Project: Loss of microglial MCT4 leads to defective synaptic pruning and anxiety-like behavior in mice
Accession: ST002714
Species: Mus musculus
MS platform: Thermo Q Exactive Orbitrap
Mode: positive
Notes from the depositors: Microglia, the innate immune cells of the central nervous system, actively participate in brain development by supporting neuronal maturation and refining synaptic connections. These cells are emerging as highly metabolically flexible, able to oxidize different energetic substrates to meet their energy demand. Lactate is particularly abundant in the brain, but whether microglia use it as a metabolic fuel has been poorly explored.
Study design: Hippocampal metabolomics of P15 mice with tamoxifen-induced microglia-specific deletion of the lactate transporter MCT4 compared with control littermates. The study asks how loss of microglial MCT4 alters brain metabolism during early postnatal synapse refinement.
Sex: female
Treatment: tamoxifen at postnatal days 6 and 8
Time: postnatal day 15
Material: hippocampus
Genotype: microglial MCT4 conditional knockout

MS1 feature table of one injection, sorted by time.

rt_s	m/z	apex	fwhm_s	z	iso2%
247	183.982	8.7e4	6	-	-
247	154.979	7.9e4	4	-	-
247	242.983	7.5e4	13	-	-
247	142.987	5.0e4	3	-	-
247	214.971	3.5e4	2	-	-
247	91.524	5.0e4	3	-	-
248	68.993	5.7e5	2	-	-
248	138.991	1.8e5	7	-	-
248	203.463	4.9e4	3	-	-
248	112.987	4.8e4	6	-	-
248	112.956	7.1e4	14	-	-
248	279.954	5.8e4	9	-	-
249	277.965	4.3e5	11	-	-
249	214.004	3.9e5	13	-	-
249	96.961	3.6e5	6	-	-
249	135.992	2.9e5	12	-	-
249	102.030	2.8e5	9	-	-
249	288.920	2.1e5	16	-	-
249	204.967	2.0e5	19	-	-
249	189.980	1.5e5	12	-	-
249	126.990	1.2e5	3	-	-
249	155.001	1.0e5	13	-	-
249	94.547	1.0e5	4	-	-
249	241.998	9.3e4	12	-	-
249	294.863	8.6e4	6	-	-
249	170.469	8.0e4	5	-	-
249	191.978	7.7e4	12	-	-
249	251.959	7.6e4	6	-	-
249	133.530	7.5e4	4	-	-
249	139.023	7.4e4	2	-	-
249	192.056	6.5e4	9	-	-
249	176.499	6.1e4	4	-	-
249	140.962	5.6e4	3	-	-
249	325.921	4.7e4	6	-	-
249	144.102	4.6e4	7	-	-
249	142.967	4.4e4	3	-	-
249	218.984	6.1e5	22	-	-
249	197.993	4.0e5	12	-	-
249	304.892	4.0e5	16	-	-
249	82.022	2.9e5	2	-	-
249	72.081	2.5e5	27	-	-
249	169.998	2.1e5	12	-	-
249	299.913	1.9e5	12	-	-
249	147.971	1.8e5	9	-	-
249	217.999	1.6e5	11	-	-
249	167.982	1.4e5	12	-	-
249	184.961	1.3e5	14	-	-
249	303.058	1.1e5	12	-	-
249	196.039	9.3e4	13	-	-
249	316.914	7.6e4	7	-	-
249	167.006	7.4e4	10	-	-
249	156.976	7.1e4	6	-	-
249	200.985	6.5e4	5	-	-
249	126.537	6.1e4	2	-	-
249	107.031	5.8e4	3	-	-
249	225.015	5.5e4	8	-	-
249	170.961	5.3e4	10	-	-
249	302.897	5.2e4	17	-	-
249	258.983	5.2e4	8	-	-
249	182.977	1.1e5	8	-	-
250	110.017	4.4e5	5	-	-
250	162.998	2.6e5	15	-	-
250	126.956	2.1e5	16	-	-
250	94.546	1.7e5	8	-	-
250	235.960	5.5e4	4	-	-
250	366.897	4.9e4	4	-	-
250	189.959	4.8e4	3	-	-
250	127.972	4.3e4	5	-	-
250	156.966	2.9e5	28	-	-
250	72.937	2.1e5	5	-	-
250	130.509	2.1e5	18	-	-
250	172.997	1.4e5	6	-	-
250	182.977	1.0e5	5	-	-
250	109.989	1.0e5	10	-	-
250	211.968	6.5e4	10	-	-
250	129.951	6.2e4	14	-	-
250	68.993	4.6e5	10	-	-
250	90.507	3.3e5	2	-	-
250	173.956	6.7e4	7	-	-
250	141.051	5.2e4	21	-	-
251	96.961	3.1e5	10	-	-
251	249.970	1.8e5	11	-	-
251	157.994	7.0e4	5	-	-
251	126.006	4.2e4	3	-	-
251	245.993	4.2e4	3	-	-
251	111.537	9.9e4	6	-	-
251	190.004	4.5e4	6	-	-
251	82.022	2.7e5	14	-	-
251	154.985	2.5e5	7	-	-
251	260.924	1.2e5	12	-	-
251	230.983	6.3e4	7	-	-
251	199.181	5.8e4	14	-	-
251	181.029	4.4e4	16	-	-
251	326.874	4.3e4	6	-	-
251	155.003	3.9e4	3	-	-
252	117.935	8.9e4	15	-	-
252	187.960	8.4e4	14	-	-
252	275.889	6.2e4	14	-	-
252	238.928	1.6e5	21	-	-
252	236.957	6.2e4	16	-	-
252	199.001	4.4e4	9	-	-
252	115.964	3.4e5	2	-	-
252	90.507	2.7e5	3	-	-
252	209.970	1.3e5	14	-	-
252	303.884	9.3e4	14	-	-
252	388.844	5.2e4	3	-	-
252	112.988	3.9e4	6	-	-
253	88.509	4.1e5	5	-	-
253	110.016	3.5e5	4	-	-
253	237.955	4.2e4	3	-	-
253	221.994	4.1e4	5	-	-
253	210.933	9.5e4	20	-	-
253	215.983	7.8e4	13	-	-
253	193.974	2.0e5	16	-	-
253	188.458	7.7e4	15	-	-
253	144.024	5.1e4	5	-	-
253	116.107	4.9e4	4	-	-
253	83.536	4.6e4	2	-	-
253	258.886	4.4e4	4	-	-
253	125.972	3.9e4	2	-	-
253	169.017	3.7e4	4	-	-
254	167.020	4.3e4	5	-	-
254	119.001	3.2e4	2	-	-
254	417.847	5.2e4	3	-	-
254	130.050	3.8e4	7	-	-
254	239.935	3.6e4	2	-	-
254	158.992	3.4e4	3	-	-
254	153.128	3.3e4	3	-	-
255	115.964	3.5e5	3	-	-
255	113.960	1.2e5	18	-	-
255	235.960	4.4e4	5	-	-
255	127.972	4.0e4	3	-	-
255	112.021	1.5e5	6	-	-
255	285.893	4.0e4	4	-	-
255	151.076	3.8e4	3	-	-
255	315.942	3.2e4	2	-	-
255	110.017	2.3e5	7	-	-
256	110.016	2.7e5	7	-	-
256	70.065	4.5e4	3	-	-
256	184.990	2.8e4	2	-	-
256	98.060	3.8e4	7	-	-
256	111.538	5.2e4	3	-	-
257	102.037	1.7e5	5	-	-
257	182.978	9.1e4	10	-	-
257	132.066	3.5e4	3	-	-
257	230.983	2.8e4	3	-	-
257	115.964	3.5e5	2	-	-
257	326.920	5.5e4	11	-	-
257	196.994	4.6e4	5	-	-
257	536.165	4.4e4	10	-	-
257	183.138	3.2e4	3	-	-
257	147.990	3.1e4	4	-	-
258	318.908	4.4e4	4	-	-
258	97.040	4.1e4	6	-	-
258	251.959	3.4e4	3	-	-
258	250.147	3.3e4	3	-	-
258	129.959	3.1e4	3	-	-
258	88.509	3.0e5	8	-	-
258	131.976	5.3e4	2	-	-
258	160.973	4.2e4	6	-	-
258	245.945	4.1e4	5	-	-
258	314.850	4.0e4	4	-	-
258	237.955	3.6e4	3	-	-
258	417.847	3.6e4	3	-	-
258	404.816	3.5e4	3	-	-
258	148.953	3.4e4	2	-	-
258	102.038	1.6e5	9	-	-
258	113.967	9.5e4	19	-	-
258	144.066	4.6e4	6	-	-
258	201.972	4.3e4	18	-	-
258	100.051	4.2e4	8	-	-
258	223.963	3.8e4	2	-	-
258	83.086	3.0e4	3	-	-
259	133.975	9.7e4	26	-	-
259	128.971	5.1e4	24	-	-
259	182.996	3.5e4	2	-	-
259	140.982	3.4e4	2	-	-
259	174.977	6.2e4	23	-	-
259	180.471	4.7e4	5	-	-
259	157.123	3.2e4	3	-	-
259	121.101	3.2e4	2	-	-
260	124.087	4.2e4	18	-	-
260	260.011	4.5e4	2	-	-
260	160.966	4.3e4	4	-	-
260	103.532	4.3e4	7	-	-
260	129.091	3.9e4	2	-	-
260	87.055	3.4e4	1	-	-
260	139.497	3.2e4	3	-	-
260	151.076	3.1e4	2	-	-
261	100.513	5.0e4	13	-	-
261	183.138	3.0e4	8	-	-
261	160.984	2.9e4	4	-	-
261	111.023	7.9e4	7	-	-
261	245.945	4.7e4	3	-	-
261	125.972	4.4e4	6	-	-
261	118.065	3.1e4	5	-	-
262	220.935	2.1e5	4	-	-
262	236.907	1.7e5	13	-	-
262	255.944	1.4e5	4	-	-
262	326.874	4.9e4	9	-	-
262	275.938	4.4e4	2	-	-
262	417.847	3.9e4	4	-	-
262	199.001	3.5e4	4	-	-
262	318.908	3.5e4	14	-	-
262	165.994	3.4e4	4	-	-
262	142.967	2.9e4	5	-	-
262	173.117	2.7e4	2	-	-
263	232.928	2.8e4	3	-	-
263	235.960	4.3e4	8	-	-
263	183.982	4.0e4	5	-	-
263	72.045	2.8e4	6	-	-
264	112.520	4.6e4	2	-	-
264	129.066	2.7e4	3	-	-
264	391.284	4.4e4	9	-	-
264	211.132	4.0e4	9	-	-
264	130.522	3.9e4	3	-	-
264	129.954	3.8e4	4	-	-
264	263.899	3.6e4	3	-	-
264	224.989	3.2e4	10	-	-
264	113.960	1.2e5	13	-	-
264	183.986	1.1e5	4	2	-
264	89.008	5.1e4	2	-	-
264	115.029	3.7e4	9	-	-
264	169.009	3.2e4	2	-	-
265	225.996	3.8e4	5	-	-
265	151.983	3.2e4	4	-	-
265	185.154	2.8e4	3	-	-
265	157.123	3.9e4	5	-	-
265	211.170	3.8e4	5	-	-
266	87.055	3.2e4	14	-	-
266	97.029	3.1e4	3	-	-
267	112.520	4.5e4	3	-	-
267	83.063	6.0e4	12	-	-
267	138.055	3.9e4	14	-	-
267	165.091	2.8e4	4	-	-
267	161.050	2.4e4	3	-	-
267	110.016	1.1e5	4	-	-
267	102.037	8.9e4	7	-	-
267	155.000	5.0e4	6	-	-
267	125.972	4.5e4	7	-	-
267	323.888	4.3e4	14	-	-
267	141.953	4.2e4	7	-	-
267	136.076	3.8e4	11	-	-
267	168.010	3.0e4	3	-	-
267	151.112	2.6e4	2	-	-
268	77.001	3.6e4	8	-	-
268	230.983	2.6e4	3	-	-
268	160.966	3.6e4	3	-	-
268	130.050	3.3e4	6	-	-
268	100.051	4.8e4	35	-	-
268	111.024	4.2e4	7	-	-
268	183.982	2.8e4	3	-	-
269	72.009	3.3e4	3	-	-
269	140.952	2.7e4	8	-	-
269	110.016	9.2e4	11	-	-
269	98.961	3.9e4	3	-	-
269	111.055	3.4e4	4	-	-
269	215.983	3.3e4	5	-	-
269	113.036	3.2e4	2	-	-
269	145.955	2.8e4	3	-	-
269	197.154	2.8e4	11	-	-
269	113.961	1.1e5	3	-	-
269	110.017	9.1e4	6	-	-
269	182.978	7.2e4	4	-	-
269	143.011	2.9e4	4	-	-
269	88.953	2.6e4	4	-	-
270	113.960	1.1e5	13	-	-
270	97.029	5.3e4	30	-	-
270	105.520	4.0e4	12	-	-
270	141.964	3.8e4	9	-	-
270	263.899	3.4e4	5	-	-
270	131.997	2.9e4	4	-	-
270	112.520	4.1e4	5	-	-
270	225.996	3.5e4	4	-	-
270	165.983	3.1e4	8	-	-
271	90.529	7.7e4	7	-	-
271	100.513	3.8e4	2	-	-
271	199.169	3.5e4	7	-	-
271	123.044	2.9e4	5	-	-
271	69.070	2.7e4	2	-	-
271	185.154	3.7e4	14	-	-
271	110.009	3.4e4	18	-	-
271	145.990	3.2e4	3	-	-
271	98.071	3.0e4	7	-	-
271	140.002	2.8e4	3	-	-
271	129.066	2.8e4	1	-	-
271	142.992	2.7e4	2	-	-
271	113.036	2.8e4	2	-	-
272	90.009	1.3e5	3	-	-
272	142.978	4.2e4	14	-	-
272	188.458	3.1e4	2	-	-
272	212.001	2.7e4	3	-	-
273	131.980	3.6e4	4	-	-
273	155.000	2.9e4	7	-	-
273	144.066	2.9e4	3	-	-
273	111.044	2.8e4	2	-	-
273	116.107	2.5e4	3	-	-
273	161.974	2.2e4	4	-	-
273	267.268	2.1e4	3	-	-
273	214.917	3.4e4	6	-	-
273	184.990	3.3e4	7	-	-
273	97.534	3.3e4	3	-	-
273	111.055	2.4e4	2	-	-
274	154.985	6.3e4	2	-	-
274	153.956	3.9e4	31	-	-
274	89.071	2.7e4	4	-	-
274	99.516	2.4e4	4	-	-
274	129.054	2.4e4	1	-	-
274	107.086	2.3e4	2	-	-
274	98.509	9.2e4	6	-	-
274	171.138	3.4e4	12	-	-
274	226.016	3.2e4	3	-	-
275	130.982	2.7e4	7	-	-
275	193.123	3.0e4	5	-	-
275	113.023	2.3e4	3	-	-
276	90.009	1.5e5	2	-	-
276	112.510	4.3e4	7	-	-
276	391.284	3.9e4	11	-	-
276	70.065	3.5e4	7	-	-
276	199.169	3.4e4	2	-	-
276	119.957	2.8e4	4	-	-
276	195.100	2.1e4	2	-	-
276	184.970	3.1e4	5	-	-
276	235.960	2.4e4	8	-	-
276	94.546	3.9e4	3	-	-
276	151.983	3.9e4	3	-	-
276	211.169	2.8e4	9	-	-
277	77.001	3.4e4	12	-	-
277	100.030	3.0e4	4	-	-
277	74.975	2.9e4	5	-	-
277	225.131	2.8e4	3	-	-
277	144.066	2.7e4	11	-	-
277	150.996	2.6e4	4	-	-
277	215.016	2.1e4	4	-	-
277	90.008	1.2e5	3	-	-
277	83.063	4.8e4	4	-	-
277	141.964	4.4e4	8	-	-
277	67.510	3.6e4	19	-	-
277	87.092	3.1e4	7	-	-
278	118.984	2.7e4	3	-	-
278	154.984	7.1e4	9	-	-
278	154.486	5.8e4	6	-	-
278	131.979	4.2e4	6	-	-
278	106.963	4.0e4	3	-	-
278	131.534	3.3e4	5	-	-
278	135.117	3.0e4	8	-	-
278	82.019	3.0e4	7	-	-
278	111.055	2.9e4	6	-	-
278	133.927	2.7e4	3	-	-
278	72.009	2.6e4	5	-	-
278	183.982	3.6e4	10	-	-
278	199.133	3.6e4	22	-	-
278	83.022	3.3e4	4	-	-
278	98.961	3.3e4	6	-	-
278	129.066	2.6e4	6	-	-
279	111.023	3.3e4	5	-	-
279	154.984	7.8e4	6	-	-
279	90.530	6.7e4	4	-	-
279	141.953	4.8e4	12	-	-
279	269.921	4.1e4	7	-	-
279	153.128	4.0e4	33	-	-
279	323.888	3.4e4	5	-	-
279	126.028	3.1e4	4	-	-
279	132.066	2.9e4	6	-	-
279	165.091	2.6e4	5	-	-
279	350.058	2.5e4	2	-	-
279	112.520	3.6e4	4	-	-
279	116.966	3.2e4	10	-	-
279	142.087	2.7e4	2	-	-
280	183.985	7.2e4	9	-	-
280	88.953	3.4e4	10	-	-
280	173.030	3.0e4	6	-	-
280	209.154	3.0e4	13	-	-
280	269.247	2.3e4	3	-	-
280	142.978	5.2e4	17	-	-
280	131.997	3.5e4	6	-	-
280	69.070	2.7e4	5	-	-
280	137.000	2.6e4	2	-	-
281	131.979	3.9e4	3	-	-
281	138.991	3.5e4	6	-	-
281	212.001	3.4e4	6	-	-
281	136.076	3.3e4	7	-	-
281	142.991	3.2e4	9	-	-
281	129.959	2.6e4	10	-	-
281	163.940	4.0e4	29	-	-
281	307.083	3.8e4	12	-	-
281	109.516	3.6e4	6	-	-
281	86.006	3.5e4	3	-	-
281	94.521	3.4e4	4	-	-
282	115.029	4.5e4	15	-	-
282	201.991	3.9e4	4	-	-
282	130.050	3.6e4	22	-	-
282	98.961	3.4e4	7	-	-
282	231.971	3.1e4	9	-	-
282	130.982	3.0e4	2	-	-
282	112.510	2.9e4	4	-	-
282	193.122	2.6e4	2	-	-
282	141.965	5.2e4	6	-	-
282	253.910	3.7e4	15	-	-
282	286.855	3.3e4	3	-	-
